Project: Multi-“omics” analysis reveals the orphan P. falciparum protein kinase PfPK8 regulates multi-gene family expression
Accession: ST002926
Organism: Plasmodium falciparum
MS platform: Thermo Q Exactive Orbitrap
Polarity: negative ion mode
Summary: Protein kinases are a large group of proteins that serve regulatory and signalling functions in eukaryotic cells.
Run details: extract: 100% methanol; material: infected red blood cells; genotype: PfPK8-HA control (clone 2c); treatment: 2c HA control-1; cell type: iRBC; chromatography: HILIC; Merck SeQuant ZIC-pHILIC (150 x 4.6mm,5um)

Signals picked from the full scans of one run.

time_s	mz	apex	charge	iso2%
1711	281.249	1.5e6	1	-
1711	265.148	1.2e6	1	-
1711	297.153	9.8e5	-	-
1711	271.228	6.2e5	1	-
1712	116.935	2.1e6	-	-
1712	369.251	1.0e6	-	-
1712	763.505	7.1e5	-	-
1712	255.261	6.3e5	-	-
1713	227.202	9.8e7	1	1
1713	212.075	1.4e6	1	-
1713	135.945	8.3e5	-	-
1713	391.285	6.6e5	1	-
1716	112.986	2.2e7	-	-
1717	744.555	3.6e6	-	-
1717	227.226	1.6e6	1	-
1717	227.183	8.2e5	-	-
1769	112.986	1.4e7	-	-
1814	112.986	1.3e7	-	-
1825	112.986	1.3e7	-	-
1847	112.986	1.4e7	1	-
1889	112.986	1.2e7	-	-
